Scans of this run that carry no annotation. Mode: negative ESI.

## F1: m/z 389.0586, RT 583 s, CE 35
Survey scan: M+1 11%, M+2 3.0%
88.0388 / 0.34; 157.0967 / 0.31; 159.1123 / 0.85; 187.0709 / 0.10; 201.0865 / 0.31; 203.1021 / 0.15; 215.0661 / 0.12; 247.0925 / 0.16; 273.0717 / 0.62; 291.0823 / 1.00

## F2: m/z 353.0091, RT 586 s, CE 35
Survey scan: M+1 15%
114.9503 / 0.02; 183.9712 / 0.04; 211.9670 / 0.07; 221.0404 / 0.02; 236.9988 / 0.03; 237.0347 / 0.12; 265.0298 / 1.00; 283.0401 / 0.02; 309.0196 / 0.30; 353.0090 / 0.04

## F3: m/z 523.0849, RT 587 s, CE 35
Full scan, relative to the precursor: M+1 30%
80.9636 / 0.01; 95.9507 / 0.02; 107.0487 / 0.02; 151.0385 / 0.54; 187.0058 / 0.03; 230.9037 / 0.01; 230.9487 / 0.01; 230.9957 / 1.00

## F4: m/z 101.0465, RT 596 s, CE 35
54.9391 / 0.02; 56.9943 / 1.00; 58.9184 / 0.03; 59.9838 / 0.03; 60.9916 / 0.59; 71.0123 / 0.06; 86.0232 / 0.08; 88.0388 / 0.27; 99.0410 / 0.03

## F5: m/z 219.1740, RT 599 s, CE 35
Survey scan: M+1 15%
219.0847 / 0.01; 219.1306 / 0.01; 219.1742 / 1.00; 219.2524 / 0.01

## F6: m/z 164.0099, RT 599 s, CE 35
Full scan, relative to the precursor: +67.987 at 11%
59.0122 / 0.03; 75.0072 / 0.83; 85.0281 / 0.06; 87.0070 / 0.06; 121.0279 / 1.00; 129.0178 / 0.13; 147.0280 / 0.08; 164.0100 / 0.29

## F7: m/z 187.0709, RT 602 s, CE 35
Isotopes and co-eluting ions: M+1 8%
86.0235 / 0.03; 88.0388 / 1.00; 88.0597 / 0.03; 96.9682 / 0.06; 99.0436 / 0.04; 100.0388 / 0.04; 125.0957 / 0.03; 132.0290 / 0.07; 143.0809 / 0.21; 187.0716 / 0.09

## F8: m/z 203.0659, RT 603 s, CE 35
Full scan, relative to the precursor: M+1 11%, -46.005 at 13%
88.0388 / 0.16; 97.0280 / 0.03; 114.0542 / 0.03; 115.0860 / 1.00; 141.0655 / 0.10; 157.0605 / 0.03; 159.0760 / 0.46; 159.1121 / 0.15; 185.0563 / 0.08; 203.0659 / 0.15

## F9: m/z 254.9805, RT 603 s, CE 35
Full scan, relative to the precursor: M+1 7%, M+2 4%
59.0123 / 0.02; 71.0123 / 0.06; 87.0071 / 0.03; 96.9585 / 0.02; 111.0073 / 0.01; 112.9863 / 0.02; 115.0021 / 0.28; 174.9914 / 0.01; 175.0232 / 1.00; 254.9799 / 0.03

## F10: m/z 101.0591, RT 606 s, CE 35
56.9943 / 0.78; 60.9916 / 0.45; 71.0121 / 0.03; 73.0278 / 0.03; 86.0229 / 0.02; 88.0387 / 0.03; 99.0410 / 0.04; 101.0591 / 1.00

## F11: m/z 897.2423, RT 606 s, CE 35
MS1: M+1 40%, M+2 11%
114.0546 / 0.02; 154.0470 / 0.06; 207.0734 / 0.02; 223.0684 / 0.05; 225.0845 / 0.32; 237.0482 / 0.03; 269.0746 / 0.15; 291.0824 / 0.03; 295.0527 / 0.02; 313.0644 / 1.00

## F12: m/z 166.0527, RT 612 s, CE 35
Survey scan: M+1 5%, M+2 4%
68.9942 / 0.17; 78.9575 / 0.07; 79.9558 / 0.36; 80.9637 / 0.03; 87.0075 / 0.01; 122.0312 / 0.02; 122.9661 / 0.01; 136.0513 / 0.01; 140.9770 / 0.01; 166.0528 / 1.00

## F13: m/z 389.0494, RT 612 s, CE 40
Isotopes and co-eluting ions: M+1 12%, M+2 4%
88.0388 / 0.03; 96.9364 / 0.01; 96.9584 / 1.00; 96.9833 / 0.02; 157.0967 / 0.03; 159.1122 / 0.06; 201.0864 / 0.02; 273.0717 / 0.03; 291.0821 / 0.03

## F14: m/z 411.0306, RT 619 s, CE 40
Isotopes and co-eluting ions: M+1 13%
88.0388 / 0.41; 96.9584 / 1.00; 114.0543 / 0.19; 157.0966 / 0.33; 159.1122 / 0.72; 201.0873 / 0.33; 215.0661 / 0.20; 267.0473 / 0.30; 273.0720 / 0.24; 291.0819 / 0.20

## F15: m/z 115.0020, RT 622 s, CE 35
58.0563 / 0.05; 59.0123 / 0.09; 68.9942 / 0.18; 71.0123 / 1.00; 71.0486 / 0.09; 79.9557 / 0.09; 115.0020 / 0.10

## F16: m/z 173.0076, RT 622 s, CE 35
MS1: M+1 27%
85.0279 / 1.00; 85.0484 / 0.02; 86.0312 / 0.08; 111.0072 / 0.07; 129.0176 / 0.13; 130.0211 / 0.02; 154.9460 / 0.02

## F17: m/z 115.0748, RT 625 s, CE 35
59.0124 / 0.07; 68.9943 / 0.10; 71.0123 / 1.00; 71.0487 / 0.15; 79.9556 / 0.13; 108.0196 / 0.07; 115.0749 / 0.43

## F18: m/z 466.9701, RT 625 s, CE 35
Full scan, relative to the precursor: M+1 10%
96.9587 / 0.42; 114.9502 / 0.32; 156.9603 / 0.13; 167.1916 / 0.13; 167.9773 / 0.13; 207.0247 / 0.13; 251.0137 / 0.63; 295.0015 / 0.15; 369.0044 / 1.00; 437.2805 / 0.13

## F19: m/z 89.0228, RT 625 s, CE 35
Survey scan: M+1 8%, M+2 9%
59.0123 / 0.01; 60.9916 / 0.19; 71.0124 / 0.03; 87.0073 / 0.02; 89.0228 / 1.00

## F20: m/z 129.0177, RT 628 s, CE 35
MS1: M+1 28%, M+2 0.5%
58.9923 / 0.13; 68.9942 / 0.12; 85.0054 / 0.02; 85.0279 / 1.00; 86.0312 / 0.12; 129.0175 / 0.08

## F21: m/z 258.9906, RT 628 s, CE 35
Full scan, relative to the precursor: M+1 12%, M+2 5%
96.9586 / 0.04; 135.0434 / 0.32; 178.9661 / 0.01; 179.0043 / 0.01; 179.0334 / 1.00; 179.0943 / 0.02; 258.9897 / 0.02

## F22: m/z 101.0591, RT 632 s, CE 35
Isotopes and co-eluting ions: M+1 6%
56.9943 / 0.83; 57.0330 / 0.02; 58.0283 / 0.02; 59.0123 / 0.02; 60.9916 / 0.49; 71.0124 / 0.03; 73.0280 / 0.05; 99.0411 / 0.04; 101.0591 / 1.00

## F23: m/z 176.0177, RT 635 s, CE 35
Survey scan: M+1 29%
78.9574 / 0.05; 86.0312 / 0.22; 87.0346 / 1.00; 88.0381 / 0.55; 96.9585 / 0.50; 113.0138 / 0.06; 114.0171 / 0.10; 131.0246 / 0.07; 132.0276 / 0.19; 158.9220 / 0.04

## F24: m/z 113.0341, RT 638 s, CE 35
66.8804 / 0.09; 68.0211 / 0.11; 68.9941 / 1.00; 69.0241 / 0.56; 70.0275 / 0.12; 85.0282 / 0.22; 100.8963 / 0.12

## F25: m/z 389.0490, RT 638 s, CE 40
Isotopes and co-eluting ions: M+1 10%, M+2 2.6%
88.0388 / 0.01; 96.9325 / 0.02; 96.9584 / 1.00; 96.9814 / 0.01; 157.0966 / 0.01; 159.1122 / 0.02

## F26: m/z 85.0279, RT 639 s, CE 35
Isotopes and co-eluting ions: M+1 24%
52.8535 / 0.07; 69.3280 / 0.08; 82.5531 / 0.08; 83.5213 / 0.08; 83.5264 / 0.07; 85.0278 / 1.00

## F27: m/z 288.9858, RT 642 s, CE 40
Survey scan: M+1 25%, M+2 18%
57.0331 / 0.01; 85.0279 / 0.15; 87.0072 / 0.23; 96.9335 / 0.02; 96.9584 / 1.00; 110.9759 / 0.01; 111.0072 / 0.80; 129.0177 / 0.06; 173.0078 / 0.03; 191.0182 / 0.26

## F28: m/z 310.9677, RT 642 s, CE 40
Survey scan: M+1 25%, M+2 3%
57.0332 / 0.02; 85.0279 / 0.18; 87.0072 / 0.29; 96.9584 / 0.03; 110.9746 / 0.02; 111.0072 / 1.00; 129.0177 / 0.07; 130.9969 / 0.02; 173.0078 / 0.03; 191.0182 / 0.22

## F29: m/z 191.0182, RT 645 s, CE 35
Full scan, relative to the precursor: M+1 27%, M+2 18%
57.0330 / 0.03; 85.0279 / 0.32; 86.0312 / 0.03; 87.0071 / 0.49; 88.0106 / 0.04; 110.9774 / 0.02; 111.0071 / 1.00; 112.0105 / 0.13; 129.0175 / 0.07; 191.0183 / 0.07

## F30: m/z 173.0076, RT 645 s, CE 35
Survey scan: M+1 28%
57.0331 / 0.01; 67.0173 / 0.02; 85.0053 / 0.02; 85.0279 / 1.00; 86.0312 / 0.10; 110.9738 / 0.01; 111.0072 / 0.59; 112.0105 / 0.07; 129.0176 / 0.13; 130.0214 / 0.03

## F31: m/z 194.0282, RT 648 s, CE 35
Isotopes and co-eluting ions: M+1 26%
87.0346 / 0.31; 88.0105 / 0.28; 88.0381 / 0.16; 89.0139 / 0.38; 90.0174 / 0.12; 96.9584 / 0.39; 113.0139 / 0.63; 114.0172 / 1.00; 132.0276 / 0.08; 194.0282 / 0.11

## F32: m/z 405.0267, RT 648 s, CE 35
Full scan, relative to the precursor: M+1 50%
85.0279 / 0.12; 87.0071 / 0.20; 111.0071 / 1.00; 111.0366 / 0.02; 129.0176 / 0.07; 130.9969 / 0.01; 173.0073 / 0.05; 191.0181 / 0.62

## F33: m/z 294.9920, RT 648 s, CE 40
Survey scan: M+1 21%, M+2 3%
85.0279 / 0.04; 111.0072 / 1.00; 112.0104 / 0.06; 129.0176 / 0.02; 136.9865 / 0.03; 138.9859 / 0.04; 154.9969 / 0.10; 155.0140 / 0.03; 174.9356 / 0.02; 199.0040 / 0.05

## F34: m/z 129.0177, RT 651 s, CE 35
57.9716 / 0.02; 58.9924 / 0.58; 68.9942 / 0.51; 74.1069 / 0.02; 85.0050 / 0.02; 85.0279 / 1.00; 85.0484 / 0.02; 86.0313 / 0.14; 92.9889 / 0.02; 129.0171 / 0.08

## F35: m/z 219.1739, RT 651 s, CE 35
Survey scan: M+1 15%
96.9585 / 0.01; 98.9543 / 0.01; 113.0139 / 0.01; 219.1742 / 1.00

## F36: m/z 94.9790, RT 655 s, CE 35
76.9684 / 1.00; 94.9790 / 0.65

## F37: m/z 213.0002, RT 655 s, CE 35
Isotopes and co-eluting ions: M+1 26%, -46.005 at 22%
64.9685 / 0.02; 86.9684 / 0.24; 87.0072 / 1.00; 88.0104 / 0.02; 97.0254 / 0.02; 99.0049 / 0.02; 126.9996 / 0.23; 150.9997 / 0.11; 152.9791 / 0.03; 170.9892 / 0.02

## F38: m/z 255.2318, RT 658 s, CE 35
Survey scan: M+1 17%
175.0235 / 0.03; 255.2317 / 1.00

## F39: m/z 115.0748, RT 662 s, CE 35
68.9943 / 0.11; 71.0123 / 1.00; 71.0485 / 0.11; 98.0233 / 0.07; 115.0750 / 0.46

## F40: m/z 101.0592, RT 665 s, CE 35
56.9943 / 1.00; 57.0332 / 0.02; 60.9916 / 0.58; 63.0584 / 0.01; 71.0122 / 0.03; 73.0279 / 0.04; 99.0412 / 0.03; 101.0592 / 0.90

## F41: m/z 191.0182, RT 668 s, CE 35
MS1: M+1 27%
85.0279 / 0.31; 86.0311 / 0.04; 87.0072 / 0.39; 111.0072 / 1.00; 112.0105 / 0.13; 117.0177 / 0.05; 129.0176 / 0.07; 154.9969 / 0.04; 173.0075 / 0.04; 191.0186 / 0.06

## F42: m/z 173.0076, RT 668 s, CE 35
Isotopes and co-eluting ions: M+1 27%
85.0280 / 0.32; 94.9795 / 0.03; 111.0072 / 1.00; 112.0104 / 0.09; 129.0178 / 0.03; 131.0805 / 0.03; 154.9459 / 0.48; 154.9585 / 0.28; 154.9971 / 0.06; 155.9453 / 0.02

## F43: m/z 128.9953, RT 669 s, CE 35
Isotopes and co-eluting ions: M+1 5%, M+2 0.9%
53.0547 / 0.02; 58.9923 / 0.82; 68.9941 / 0.71; 85.0278 / 0.22; 86.0311 / 0.04; 115.1405 / 0.02; 116.0083 / 0.02; 126.9593 / 0.02; 128.9952 / 1.00

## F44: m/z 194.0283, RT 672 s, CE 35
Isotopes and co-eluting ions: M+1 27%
86.0311 / 0.08; 87.0346 / 0.32; 88.0105 / 0.30; 88.0380 / 0.18; 89.0139 / 0.27; 90.0173 / 0.07; 96.9679 / 0.30; 113.0139 / 0.61; 114.0173 / 1.00; 194.0279 / 0.09

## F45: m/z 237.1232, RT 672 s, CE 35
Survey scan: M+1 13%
78.9574 / 0.05; 131.0811 / 0.10; 148.9818 / 0.02; 149.9858 / 0.03; 150.9884 / 0.03; 166.0528 / 0.13; 193.1333 / 0.15; 200.8991 / 0.03; 218.9098 / 0.06; 237.1234 / 1.00

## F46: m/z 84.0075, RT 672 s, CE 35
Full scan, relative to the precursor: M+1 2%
54.3698 / 0.76; 63.9348 / 0.85; 74.0654 / 1.00; 76.3301 / 0.87

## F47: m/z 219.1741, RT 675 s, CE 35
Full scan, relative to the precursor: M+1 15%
219.0885 / 0.01; 219.1307 / 0.01; 219.1742 / 1.00; 219.2087 / 0.01; 219.2192 / 0.01; 219.2448 / 0.01; 219.2684 / 0.01

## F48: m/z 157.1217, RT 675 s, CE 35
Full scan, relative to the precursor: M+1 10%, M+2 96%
77.0713 / 0.03; 78.9572 / 0.05; 113.0594 / 0.05; 113.0962 / 0.03; 157.1218 / 1.00

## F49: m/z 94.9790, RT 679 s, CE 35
76.9684 / 1.00; 77.9680 / 0.01; 94.9790 / 0.60

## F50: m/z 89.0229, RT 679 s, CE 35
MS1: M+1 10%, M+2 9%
71.0123 / 0.03; 73.0099 / 0.02; 78.8821 / 0.01; 87.0072 / 0.01; 89.0228 / 1.00

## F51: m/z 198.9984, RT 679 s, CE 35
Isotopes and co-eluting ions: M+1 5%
58.9924 / 0.21; 68.9942 / 0.27; 78.9574 / 0.06; 128.9535 / 0.01; 128.9750 / 0.01; 128.9952 / 1.00; 146.9859 / 0.15; 157.0970 / 0.04; 159.1122 / 0.13; 180.9421 / 0.02

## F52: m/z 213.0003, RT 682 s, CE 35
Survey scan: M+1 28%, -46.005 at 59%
72.9915 / 0.09; 78.9573 / 0.06; 86.9683 / 0.28; 87.0072 / 1.00; 99.0064 / 0.06; 111.0072 / 0.04; 117.0174 / 0.05; 126.9995 / 0.27; 151.0000 / 0.16; 157.0966 / 0.04

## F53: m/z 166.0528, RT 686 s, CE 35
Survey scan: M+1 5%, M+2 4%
56.9942 / 0.01; 60.9914 / 0.01; 68.9942 / 0.12; 79.9357 / 0.01; 79.9557 / 0.36; 80.9635 / 0.03; 122.0312 / 0.01; 122.9658 / 0.05; 140.9765 / 0.02; 166.0527 / 1.00

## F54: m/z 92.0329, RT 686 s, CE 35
59.4855 / 0.03; 68.8605 / 0.03; 71.2583 / 0.03; 73.0098 / 0.08; 74.9893 / 0.04; 80.2978 / 0.04; 86.2507 / 0.04; 92.0329 / 1.00

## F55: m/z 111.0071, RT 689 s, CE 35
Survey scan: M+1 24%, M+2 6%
67.0173 / 0.31; 83.0123 / 0.17; 105.0907 / 0.13; 111.0072 / 1.00

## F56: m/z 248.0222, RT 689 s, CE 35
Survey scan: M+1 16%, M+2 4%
82.0646 / 1.00; 100.0386 / 0.21; 126.0542 / 0.59; 184.0011 / 0.07

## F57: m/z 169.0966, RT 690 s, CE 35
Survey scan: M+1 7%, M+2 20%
52.9719 / 0.08; 87.0072 / 0.38; 98.0194 / 0.12; 125.0955 / 0.22; 169.0971 / 1.00

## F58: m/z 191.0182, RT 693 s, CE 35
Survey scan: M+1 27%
57.0331 / 0.03; 85.0279 / 0.30; 86.0312 / 0.02; 87.0072 / 0.44; 88.0107 / 0.03; 110.9764 / 0.02; 111.0072 / 1.00; 112.0105 / 0.09; 129.0177 / 0.06; 191.0182 / 0.06

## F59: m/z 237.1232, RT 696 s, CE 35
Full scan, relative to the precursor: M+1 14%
59.0122 / 0.02; 78.9575 / 0.11; 105.1274 / 0.02; 116.9268 / 0.03; 149.9859 / 0.02; 166.0527 / 0.15; 193.1331 / 0.17; 200.8987 / 0.07; 218.9100 / 0.08; 237.1233 / 1.00

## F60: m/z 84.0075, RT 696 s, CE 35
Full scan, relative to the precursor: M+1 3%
55.6789 / 0.93; 61.7249 / 0.99; 63.6025 / 1.00

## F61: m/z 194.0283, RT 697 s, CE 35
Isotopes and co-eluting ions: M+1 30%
87.0347 / 0.28; 88.0105 / 0.26; 88.0379 / 0.17; 89.0140 / 0.27; 90.0173 / 0.16; 96.9679 / 0.75; 113.0139 / 0.65; 114.0172 / 1.00; 176.8936 / 0.29; 176.9271 / 0.34

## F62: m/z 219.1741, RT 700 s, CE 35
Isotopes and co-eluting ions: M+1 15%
78.9573 / 0.01; 219.1741 / 1.00

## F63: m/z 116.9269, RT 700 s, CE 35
60.9916 / 0.20; 72.9681 / 0.07; 73.0279 / 0.07; 94.0459 / 0.01; 99.9241 / 0.17; 114.0950 / 0.01; 116.9269 / 1.00

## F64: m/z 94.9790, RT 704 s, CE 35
76.9684 / 1.00; 94.9789 / 0.63

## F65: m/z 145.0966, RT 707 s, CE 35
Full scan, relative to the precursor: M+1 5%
56.9943 / 0.03; 83.0488 / 0.01; 100.9841 / 0.01; 101.0589 / 0.01; 145.0966 / 1.00

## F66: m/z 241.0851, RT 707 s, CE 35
63.0324 / 0.03; 78.9574 / 0.05; 145.0966 / 1.00; 214.9090 / 0.05; 225.0243 / 0.07

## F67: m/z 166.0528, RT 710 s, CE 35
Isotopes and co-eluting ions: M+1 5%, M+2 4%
60.9916 / 0.01; 68.9942 / 0.12; 79.9557 / 0.35; 79.9763 / 0.01; 80.9635 / 0.03; 122.0313 / 0.01; 122.9657 / 0.04; 140.9762 / 0.02; 166.0527 / 1.00

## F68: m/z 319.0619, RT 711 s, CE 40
145.0966 / 1.00; 145.1395 / 0.01; 154.9458 / 0.31; 172.9562 / 0.13

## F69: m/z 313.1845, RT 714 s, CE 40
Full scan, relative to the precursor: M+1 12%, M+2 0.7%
145.0509 / 0.01; 145.0966 / 1.00; 145.1470 / 0.01

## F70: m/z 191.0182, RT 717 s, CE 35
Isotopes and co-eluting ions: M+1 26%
57.0331 / 0.03; 85.0279 / 0.31; 86.0312 / 0.03; 87.0071 / 0.51; 88.0104 / 0.04; 111.0071 / 1.00; 111.0400 / 0.02; 112.0105 / 0.12; 129.0177 / 0.07; 191.0182 / 0.07

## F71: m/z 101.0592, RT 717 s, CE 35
56.9943 / 1.00; 60.0653 / 0.01; 60.9916 / 0.54; 71.0122 / 0.03; 73.0278 / 0.03; 79.9292 / 0.02; 99.0411 / 0.03; 101.0591 / 0.90

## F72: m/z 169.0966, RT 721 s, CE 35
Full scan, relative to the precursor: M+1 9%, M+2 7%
66.0561 / 0.03; 71.0122 / 0.07; 142.1221 / 0.05; 169.0965 / 1.00

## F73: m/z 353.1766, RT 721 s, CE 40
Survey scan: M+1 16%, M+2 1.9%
141.0654 / 0.02; 145.0966 / 1.00; 145.1202 / 0.01; 145.1414 / 0.02; 163.0473 / 0.04; 181.0580 / 0.19; 185.0891 / 0.06; 199.0695 / 0.03; 209.8954 / 0.01; 225.0482 / 0.03

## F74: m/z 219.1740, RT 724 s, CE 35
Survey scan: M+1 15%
219.0821 / 0.01; 219.1279 / 0.01; 219.1742 / 1.00; 219.2104 / 0.01; 219.2542 / 0.01

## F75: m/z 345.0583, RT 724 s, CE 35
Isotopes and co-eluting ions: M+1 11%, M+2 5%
145.0968 / 1.00; 146.1001 / 0.43; 199.9522 / 0.16; 259.2833 / 0.14; 260.2195 / 0.13; 287.8719 / 0.12

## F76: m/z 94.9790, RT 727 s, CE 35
76.9684 / 1.00; 94.9789 / 0.62

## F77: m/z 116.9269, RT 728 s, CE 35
60.9916 / 0.07; 72.9681 / 0.02; 73.0279 / 0.03; 99.9241 / 0.18; 116.9269 / 1.00

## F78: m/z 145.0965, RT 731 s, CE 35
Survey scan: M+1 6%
145.0497 / 0.02; 145.0725 / 0.02; 145.0966 / 1.00; 145.1370 / 0.01

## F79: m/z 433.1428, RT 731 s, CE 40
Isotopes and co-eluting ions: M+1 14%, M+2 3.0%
78.9574 / 0.19; 96.9407 / 0.01; 96.9679 / 1.00; 96.9929 / 0.02; 145.0966 / 0.49; 205.0761 / 0.02; 247.0457 / 0.01; 265.0560 / 0.02; 354.9892 / 0.01; 362.9604 / 0.01

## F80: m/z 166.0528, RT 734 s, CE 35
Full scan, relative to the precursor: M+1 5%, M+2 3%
60.9915 / 0.01; 68.9942 / 0.13; 79.9557 / 0.36; 79.9759 / 0.01; 80.9635 / 0.03; 122.0314 / 0.01; 122.9659 / 0.02; 136.0511 / 0.01; 140.9763 / 0.01; 166.0526 / 1.00

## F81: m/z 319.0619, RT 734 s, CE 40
131.0810 / 0.05; 145.0502 / 0.02; 145.0966 / 1.00; 154.9458 / 0.28; 172.9564 / 0.12; 173.1038 / 0.01

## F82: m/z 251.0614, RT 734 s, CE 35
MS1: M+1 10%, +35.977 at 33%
145.0966 / 1.00; 167.0560 / 0.03; 181.0578 / 0.04; 198.9783 / 0.01; 203.0398 / 0.02; 214.9251 / 0.06; 221.0519 / 0.02; 225.7508 / 0.01; 232.9353 / 0.02

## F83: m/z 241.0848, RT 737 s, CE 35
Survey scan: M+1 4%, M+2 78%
145.0966 / 1.00; 145.1396 / 0.02

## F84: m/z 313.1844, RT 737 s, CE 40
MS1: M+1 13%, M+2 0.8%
145.0464 / 0.01; 145.0729 / 0.01; 145.0966 / 1.00; 145.1401 / 0.01

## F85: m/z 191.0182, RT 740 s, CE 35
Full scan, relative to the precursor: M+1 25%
57.0330 / 0.03; 85.0279 / 0.29; 86.0312 / 0.03; 87.0071 / 0.47; 88.0105 / 0.04; 111.0071 / 1.00; 111.0375 / 0.02; 112.0105 / 0.13; 129.0177 / 0.07; 191.0181 / 0.08

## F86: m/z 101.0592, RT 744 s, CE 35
56.9943 / 1.00; 59.0123 / 0.02; 60.9916 / 0.55; 71.0122 / 0.02; 73.0281 / 0.03; 99.0410 / 0.05; 101.0591 / 0.87

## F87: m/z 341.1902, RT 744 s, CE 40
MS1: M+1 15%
114.0546 / 0.02; 131.0383 / 0.02; 131.0809 / 1.00; 131.1179 / 0.02; 145.0966 / 0.31; 154.9581 / 0.01; 156.0764 / 0.07; 173.1028 / 0.23

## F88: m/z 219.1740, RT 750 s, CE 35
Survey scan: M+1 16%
219.0894 / 0.02; 219.1289 / 0.01; 219.1741 / 1.00; 219.2092 / 0.01; 219.2474 / 0.01; 219.2707 / 0.01

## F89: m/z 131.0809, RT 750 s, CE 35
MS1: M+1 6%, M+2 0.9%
67.9822 / 0.01; 75.0068 / 0.01; 77.0335 / 0.01; 87.0434 / 0.04; 88.0390 / 0.02; 113.0345 / 0.01; 113.0702 / 0.01; 114.0173 / 0.01; 131.0809 / 1.00

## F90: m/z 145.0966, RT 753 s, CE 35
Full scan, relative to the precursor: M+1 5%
56.9942 / 0.01; 145.0966 / 1.00

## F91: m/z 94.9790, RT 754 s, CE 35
76.9684 / 1.00; 94.9790 / 0.58

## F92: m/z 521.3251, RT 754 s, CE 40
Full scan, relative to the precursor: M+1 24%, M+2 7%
131.0809 / 0.70; 131.1193 / 0.01; 156.0763 / 0.07; 173.0369 / 0.01; 173.0774 / 0.02; 173.1028 / 1.00; 173.1609 / 0.02

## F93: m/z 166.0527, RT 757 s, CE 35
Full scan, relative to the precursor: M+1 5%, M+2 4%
60.9915 / 0.01; 68.9942 / 0.15; 79.9557 / 0.35; 80.9636 / 0.02; 122.0312 / 0.02; 122.9660 / 0.03; 140.9763 / 0.01; 166.0527 / 1.00

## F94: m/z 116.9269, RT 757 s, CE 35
55.0207 / 0.01; 59.0122 / 0.01; 60.9916 / 0.13; 70.0649 / 0.01; 72.9681 / 0.05; 73.0279 / 0.06; 99.9241 / 0.20; 100.9242 / 0.01; 116.9269 / 1.00

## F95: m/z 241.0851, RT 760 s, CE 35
139.0050 / 0.08; 141.0182 / 0.09; 145.0968 / 1.00; 225.0241 / 0.10

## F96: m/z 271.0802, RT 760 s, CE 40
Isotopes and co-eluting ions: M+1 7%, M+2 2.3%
59.0562 / 0.01; 78.9574 / 0.31; 96.9436 / 0.02; 96.9679 / 1.00; 96.9953 / 0.02; 122.9863 / 0.01; 131.0801 / 0.01; 150.8077 / 0.01

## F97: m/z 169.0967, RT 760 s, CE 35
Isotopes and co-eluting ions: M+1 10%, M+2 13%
52.9921 / 0.06; 54.0226 / 0.06; 125.0950 / 0.12; 142.1225 / 0.12; 169.0967 / 1.00

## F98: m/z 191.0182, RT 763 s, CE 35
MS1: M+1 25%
57.0330 / 0.03; 85.0279 / 0.33; 86.0312 / 0.03; 87.0071 / 0.48; 88.0105 / 0.04; 111.0071 / 1.00; 111.0365 / 0.02; 112.0106 / 0.11; 129.0176 / 0.07; 191.0182 / 0.06

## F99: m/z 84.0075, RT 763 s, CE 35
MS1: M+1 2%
51.8700 / 0.88; 52.4687 / 0.95; 63.2356 / 0.95; 75.1739 / 1.00

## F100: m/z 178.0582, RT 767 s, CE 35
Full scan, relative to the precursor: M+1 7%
74.9105 / 0.51; 87.0067 / 1.00; 94.9915 / 0.55; 113.8724 / 0.63; 156.9202 / 0.70; 172.0158 / 0.60

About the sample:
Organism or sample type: Mus musculus
MS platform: Thermo Q Exactive Orbitrap
Study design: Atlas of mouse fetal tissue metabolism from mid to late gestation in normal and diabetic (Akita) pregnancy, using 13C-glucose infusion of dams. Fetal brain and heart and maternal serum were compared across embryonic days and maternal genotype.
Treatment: 13C-glucose infusion of dam for 3 hours
Material: maternal serum
Time: embryonic day 18
Health: diabetic pregnancy (hyperglycemic)
Genotype: Akita diabetic dam
Project: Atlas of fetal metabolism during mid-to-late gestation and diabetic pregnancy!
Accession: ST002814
